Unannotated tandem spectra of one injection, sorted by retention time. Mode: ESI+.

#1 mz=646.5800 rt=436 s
{"mz": [200.2372, 98.9856, 201.2438, 85.1022, 130.1598, 264.2719, 256.0834, 114.9384, 387.4608, 152.8047, 356.1021, 130.9587, 135.8720, 128.0669],
 "I": [999, 240, 152, 55, 47, 44, 33, 31, 31, 29, 29, 28, 27, 26]}

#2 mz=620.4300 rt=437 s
{"mz": [620.4286, 334.2411, 352.2521, 124.0073, 200.2385, 252.2719, 130.1603, 353.2608, 109.1024, 603.4924, 335.2493, 504.8190, 467.4488, 589.3160, 401.2623, 275.2216, 107.9683, 85.1024],
 "I": [999, 59, 55, 20, 11, 10, 9, 9, 9, 9, 7, 7, 7, 7, 6, 6, 5, 5]}

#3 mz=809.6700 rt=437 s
{"mz": [809.6655, 229.0040, 247.0150],
 "I": [999, 7, 5]}

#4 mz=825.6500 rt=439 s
{"mz": [825.6566, 621.4460, 622.4388, 200.2387, 429.3676, 124.9584, 297.8308, 299.7733, 149.0041, 384.7994, 112.9903, 394.3893, 121.1191],
 "I": [999, 85, 73, 24, 18, 18, 17, 17, 16, 16, 16, 15, 15]}

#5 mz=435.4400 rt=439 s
{"mz": [200.2372, 98.9846, 201.2405, 270.3157],
 "I": [999, 172, 117, 32]}

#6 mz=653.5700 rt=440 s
{"mz": [653.5720, 185.0296, 171.0138, 270.3149, 169.0347, 167.0195, 155.0193, 186.0328, 153.0053, 200.2401, 271.3221, 130.1604, 419.3063, 172.0154, 207.0900, 170.0369],
 "I": [999, 815, 481, 227, 212, 127, 119, 80, 76, 75, 32, 32, 25, 24, 18, 17]}

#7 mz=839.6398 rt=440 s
{"mz": [839.6381, 636.4335, 509.3530, 822.6461, 342.9961, 100.9686, 194.2314, 108.9572],
 "I": [999, 27, 22, 15, 14, 11, 11, 10]}

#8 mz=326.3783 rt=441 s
{"mz": [326.3776, 90.9771, 158.9639, 214.2528, 151.0865, 102.1291],
 "I": [999, 881, 140, 105, 91, 36]}

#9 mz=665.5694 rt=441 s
{"mz": [171.0138, 665.5689, 155.0190, 391.3053, 643.5867, 153.0033, 172.0133, 407.2999, 644.5898, 200.2372, 392.3080],
 "I": [999, 898, 206, 172, 133, 115, 43, 37, 29, 27, 24]}

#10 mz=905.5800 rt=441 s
{"mz": [905.5803, 200.2405, 359.0342, 299.0670, 167.0566, 91.0585, 239.0979, 355.0742, 429.0911, 465.2277, 285.0137, 329.2464, 374.9899, 754.2717, 305.0458, 536.3186, 176.8561, 110.9364],
 "I": [999, 33, 33, 28, 20, 16, 16, 12, 11, 9, 9, 9, 8, 7, 7, 7, 7, 7]}

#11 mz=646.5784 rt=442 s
{"mz": [200.2403, 98.9848, 201.2446, 85.1023, 130.1600, 281.7433, 473.4189, 471.8255, 469.8986],
 "I": [999, 283, 190, 49, 47, 44, 43, 43, 41]}

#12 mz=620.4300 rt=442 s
{"mz": [620.4287, 334.2417, 352.2513, 124.0070, 353.2562, 602.4930, 603.4910, 95.0867, 130.1605, 81.0712, 90.9774, 397.0332, 290.1733, 83.0868, 130.0032],
 "I": [999, 121, 75, 45, 12, 12, 12, 10, 9, 8, 7, 6, 6, 6, 6]}

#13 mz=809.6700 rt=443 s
{"mz": [809.6654, 229.0039, 270.3194],
 "I": [999, 6, 5]}

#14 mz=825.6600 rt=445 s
{"mz": [825.6566, 621.4419, 620.4379, 200.2388, 119.9092, 148.9267, 132.0880],
 "I": [999, 76, 15, 14, 14, 12, 12]}

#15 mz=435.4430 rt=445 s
{"mz": [200.2372, 201.2406, 98.9846, 270.3152],
 "I": [999, 131, 126, 51]}

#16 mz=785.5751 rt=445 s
{"mz": [785.5753, 229.0049, 457.4600, 761.9653, 201.1378, 124.0882, 722.5524, 86.0022, 135.8680, 124.1474],
 "I": [999, 58, 16, 15, 14, 14, 14, 13, 12, 11]}

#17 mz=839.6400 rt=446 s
{"mz": [839.6381, 636.4383, 637.4399, 821.6601, 822.6382, 620.4326, 664.1484, 727.4941, 353.8614, 341.8418, 338.8971],
 "I": [999, 64, 46, 21, 20, 16, 15, 14, 14, 13, 13]}

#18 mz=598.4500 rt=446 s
{"mz": [580.4359, 598.4510, 374.2343, 200.2372, 581.4388, 356.2219, 264.2293, 104.9620, 507.4133, 89.0611, 339.2015, 508.4268, 90.9779, 226.9550, 375.2441, 133.0870, 158.9646, 500.4872],
 "I": [999, 948, 917, 639, 558, 528, 430, 367, 331, 295, 274, 271, 270, 237, 182, 159, 110, 92]}

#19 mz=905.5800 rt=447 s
{"mz": [905.5803, 200.2405, 359.0340, 91.0588, 299.0664, 167.0567, 329.2458, 239.0981, 429.0903, 360.0357, 355.0748, 530.6249, 146.9135, 306.8273],
 "I": [999, 32, 30, 28, 22, 15, 15, 13, 11, 9, 9, 7, 7, 7]}

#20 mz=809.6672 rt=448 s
{"mz": [809.6655],
 "I": [999]}

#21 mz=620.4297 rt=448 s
{"mz": [620.4285, 334.2402, 352.2527, 124.0078, 353.2619, 335.2512, 200.2390, 602.4908, 81.0710, 95.0867, 252.2703, 584.4847, 314.8429, 468.9139, 279.7588, 109.1020, 90.0496, 83.0868],
 "I": [999, 157, 101, 58, 36, 35, 32, 17, 16, 14, 12, 10, 9, 8, 8, 8, 8, 8]}

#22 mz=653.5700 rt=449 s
{"mz": [653.5712, 185.0295, 270.3153, 171.0139, 169.0368, 271.3187, 167.0212, 155.0209, 153.0049, 200.2400, 186.0328, 434.3870, 97.1023, 501.7526, 112.1322, 409.2540, 167.0076, 121.9861],
 "I": [999, 533, 373, 303, 112, 83, 77, 75, 66, 53, 52, 14, 12, 12, 12, 12, 11, 11]}

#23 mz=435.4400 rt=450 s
{"mz": [200.2371, 98.9845, 201.2404, 270.3150],
 "I": [999, 138, 132, 62]}

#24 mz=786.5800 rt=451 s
{"mz": [786.5768, 620.4309, 229.0040, 213.0108, 200.2402, 281.2431, 186.0354, 165.2162],
 "I": [999, 304, 29, 26, 25, 23, 21, 21]}

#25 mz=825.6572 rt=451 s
{"mz": [825.6556, 621.4438, 622.4376, 548.5174, 200.2391, 322.1529, 199.1606, 220.8615, 147.8452, 208.8592],
 "I": [999, 97, 30, 20, 18, 18, 17, 16, 14, 14]}

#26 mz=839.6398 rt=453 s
{"mz": [839.6378, 636.4337, 199.0608, 200.2392, 269.8136, 450.0940, 75.0451],
 "I": [999, 75, 18, 18, 17, 16, 16]}

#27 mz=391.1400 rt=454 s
{"mz": [345.1319, 149.0232, 346.1348, 363.1425, 200.2374, 331.1157, 391.1364, 364.1520, 347.1179, 167.0365, 255.0618, 323.1533, 332.1210],
 "I": [999, 364, 264, 175, 164, 164, 154, 52, 48, 43, 41, 31, 24]}

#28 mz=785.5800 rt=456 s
{"mz": [785.5750, 229.0042, 650.4491, 230.0045, 231.0015, 663.9558, 316.7523, 439.2498, 458.5407, 488.8400, 773.5757, 218.1692, 124.0882, 450.9090],
 "I": [999, 63, 23, 22, 21, 19, 19, 18, 18, 18, 17, 17, 17, 16]}

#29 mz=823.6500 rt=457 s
{"mz": [823.6448, 620.4294, 621.4417, 341.1126, 616.9493, 522.7407, 128.8720, 256.0316, 100.1288],
 "I": [999, 235, 71, 22, 20, 16, 16, 16, 15]}

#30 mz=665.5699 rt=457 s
{"mz": [171.0138, 665.5681, 155.0189, 391.3053, 643.5866, 153.0032, 407.3011, 172.0135, 644.5903, 392.3079, 200.2373, 226.9511],
 "I": [999, 780, 205, 184, 134, 110, 43, 43, 36, 34, 25, 24]}

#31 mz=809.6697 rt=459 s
{"mz": [809.6653, 81.9785, 601.5193, 733.2766],
 "I": [999, 6, 6, 5]}

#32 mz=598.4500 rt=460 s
{"mz": [580.4364, 374.2335, 598.4469, 356.2223, 264.2296, 581.4400, 200.2372, 104.9620, 226.9512, 90.9781, 158.9664, 339.1959, 375.2441, 508.4289, 507.4255, 357.2326, 500.4888, 582.4498],
 "I": [999, 935, 729, 577, 436, 407, 345, 331, 300, 290, 251, 236, 197, 159, 140, 122, 112, 92]}

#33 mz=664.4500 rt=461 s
{"mz": [664.4548, 171.0138, 396.2150, 438.2256, 391.3057, 420.2151, 155.0190, 643.5861, 200.2371, 397.2181, 439.2292, 153.0031, 136.0618, 421.2277, 622.4293, 379.1958, 201.2435, 270.3185],
 "I": [999, 180, 130, 107, 39, 39, 38, 33, 31, 29, 27, 22, 14, 11, 9, 8, 7, 7]}

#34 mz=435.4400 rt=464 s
{"mz": [200.2371, 201.2405, 270.3152, 271.3185],
 "I": [999, 137, 135, 28]}

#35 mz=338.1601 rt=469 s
{"mz": [296.1500, 149.0708, 297.1533, 292.8801, 240.9112, 274.8687, 248.8892, 84.9610, 316.8548, 150.0746, 315.8856, 334.8646, 314.8607, 320.1556, 164.9501, 296.1038, 275.8701, 222.9047],
 "I": [999, 257, 248, 142, 98, 97, 80, 64, 56, 52, 49, 42, 42, 40, 40, 36, 35, 35]}

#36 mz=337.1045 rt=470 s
{"mz": [337.1040, 296.1500, 149.0709, 290.8773, 272.8718, 292.8747, 274.8693, 213.1134, 176.0706, 314.8600, 246.8880, 308.8075, 315.8859, 164.9483, 297.1541, 248.8891, 314.8218, 136.9550],
 "I": [999, 879, 610, 259, 204, 193, 176, 170, 126, 122, 121, 106, 100, 97, 82, 78, 73, 66]}

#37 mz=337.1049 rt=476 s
{"mz": [337.1041, 296.1505, 315.8857, 149.0729, 84.9610, 314.8606, 290.8820, 314.8225, 176.0714, 308.8132, 83.0869, 297.8783, 303.8621, 282.8437, 298.9890, 306.9804, 251.8511, 116.9982],
 "I": [999, 105, 88, 42, 40, 36, 34, 30, 25, 16, 15, 15, 12, 11, 11, 9, 9, 9]}

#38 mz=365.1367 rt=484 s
{"mz": [365.1359, 90.9781, 220.9369, 343.8858, 301.1500, 84.9608, 315.8916, 310.8542, 336.6854, 99.9110, 325.8364, 131.0859, 146.0945, 97.0819, 78.0011],
 "I": [999, 405, 100, 96, 66, 66, 63, 61, 58, 56, 55, 52, 48, 44, 43]}

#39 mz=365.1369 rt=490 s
{"mz": [365.1359, 90.9773, 343.8856, 319.1609, 220.9369, 84.9606, 359.2514, 228.2446, 228.9230, 133.1399, 136.9497],
 "I": [999, 474, 74, 73, 65, 57, 48, 44, 43, 42, 36]}

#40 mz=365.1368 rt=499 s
{"mz": [365.1356, 90.9779, 319.1634, 220.9350, 361.8427, 192.1253],
 "I": [999, 284, 72, 67, 60, 48]}

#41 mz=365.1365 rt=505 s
{"mz": [365.1356, 90.9779, 140.0691, 305.8301, 220.9381, 204.1670],
 "I": [999, 362, 71, 66, 65, 55]}

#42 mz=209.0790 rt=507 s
{"mz": [203.9381, 200.9186, 185.9276, 186.9649, 192.1048, 149.0597, 84.9602, 209.0824, 190.9369, 177.0570, 121.0665, 95.0870, 193.1246, 151.0409, 105.0714, 81.0348, 119.0869, 191.0734],
 "I": [999, 553, 360, 338, 266, 247, 235, 215, 180, 133, 123, 114, 110, 97, 97, 96, 95, 95]}

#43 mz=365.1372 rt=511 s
{"mz": [365.1364, 90.9781, 90.9727, 343.8896, 221.0845, 206.9646, 246.1570],
 "I": [999, 207, 66, 66, 56, 54, 52]}

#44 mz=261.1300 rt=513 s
{"mz": [261.1309, 84.9601, 256.9444, 238.9338, 237.9094, 149.0253, 146.0462, 239.8895, 234.0691, 256.8861, 120.0822, 116.0545, 102.9720, 205.1251, 251.1194, 81.0353, 115.8925, 163.1130],
 "I": [999, 234, 225, 218, 212, 139, 62, 44, 40, 39, 39, 37, 36, 36, 34, 29, 25, 25]}

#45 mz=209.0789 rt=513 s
{"mz": [203.9382, 200.9216, 186.9680, 192.1017, 185.9277, 149.0598, 84.9611, 190.9337, 209.0821, 151.0390, 177.0569, 186.9383, 105.0713, 193.1246, 121.0665, 81.0349, 204.9428, 95.0869],
 "I": [999, 679, 418, 378, 342, 311, 221, 220, 217, 170, 146, 130, 122, 119, 103, 98, 97, 93]}

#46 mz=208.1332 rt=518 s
{"mz": [149.0596, 203.9383, 208.1363, 184.9694, 186.9678, 185.9276, 192.1018, 84.9602, 174.9874, 107.0508, 177.0573, 186.9378, 150.0658, 151.0408, 121.0664, 93.0714, 105.0712, 95.0870],
 "I": [999, 968, 783, 762, 303, 292, 236, 231, 162, 128, 119, 108, 103, 100, 92, 86, 84, 83]}

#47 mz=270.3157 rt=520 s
{"mz": [270.3152, 192.9106, 84.9612, 248.9003, 266.9117, 210.9245, 220.9089, 238.9157, 174.9025, 186.2236, 246.8861, 228.9157, 95.0866, 248.8789, 83.0866, 210.9040, 264.8965, 102.9714],
 "I": [999, 290, 236, 210, 163, 137, 125, 116, 96, 90, 85, 64, 37, 35, 32, 32, 28, 28]}

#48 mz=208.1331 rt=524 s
{"mz": [149.0597, 203.9382, 208.1363, 184.9693, 185.9303, 186.9678, 174.9876, 84.9611, 192.1051, 177.0572, 150.0663, 121.0664, 107.0508, 186.9386, 121.1027, 143.9988, 93.0712, 107.0871],
 "I": [999, 992, 923, 876, 366, 355, 255, 182, 172, 138, 135, 120, 116, 106, 100, 99, 99, 90]}

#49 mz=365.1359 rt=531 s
{"mz": [365.1352, 90.9779, 353.9135, 343.7840, 124.0849, 121.9454, 221.0400],
 "I": [999, 260, 66, 59, 53, 51, 50]}

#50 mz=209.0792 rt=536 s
{"mz": [203.9383, 200.9185, 186.9651, 149.0598, 192.1044, 190.9370, 209.0824, 84.9604, 185.9279, 151.0410, 121.0664, 177.0568, 95.0868, 121.1025, 81.0349, 93.0714, 81.0712, 176.9826],
 "I": [999, 923, 527, 477, 382, 351, 344, 271, 261, 230, 180, 140, 135, 135, 132, 131, 127, 127]}

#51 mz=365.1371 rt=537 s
{"mz": [365.1362, 90.9779, 315.8884, 343.8834, 146.9081, 307.0577],
 "I": [999, 223, 66, 61, 51, 44]}

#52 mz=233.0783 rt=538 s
{"mz": [84.9602, 233.0777, 210.9514, 113.9639, 176.9407, 193.9322, 207.0565, 228.9639, 158.9301, 131.9758, 204.9368, 99.9884, 102.9714, 194.9446, 117.9986, 88.0227, 189.0449, 184.9317],
 "I": [999, 758, 445, 441, 381, 371, 363, 330, 324, 315, 289, 256, 236, 232, 203, 136, 129, 118]}

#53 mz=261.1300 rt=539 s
{"mz": [261.1311, 237.9122, 84.9605, 256.9404, 238.9299, 146.0469, 120.0822, 149.0250, 100.0405, 256.8864, 102.9715, 190.0768, 238.8957, 90.9776, 242.2154, 192.1100, 104.0381, 254.2646],
 "I": [999, 187, 178, 171, 151, 109, 104, 102, 42, 40, 37, 30, 29, 26, 22, 22, 21, 20]}

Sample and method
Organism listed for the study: Homo sapiens
Mass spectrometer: Q Exactive
Study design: Soil collected beneath the left hip of two human corpses in a forensic decomposition study was sampled at multiple time points after placement. The design follows soil metabolite changes over days of decomposition, including before and after rupture.
Preparation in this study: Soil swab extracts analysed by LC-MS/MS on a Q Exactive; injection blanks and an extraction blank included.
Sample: health: post rupture; setting: pine forest; treatment: corpse decomposition; time: 14 days since placement; material: soil beneath corpse left hip
Data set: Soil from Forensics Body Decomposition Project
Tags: Corpse, Swab, Decomposition
MassIVE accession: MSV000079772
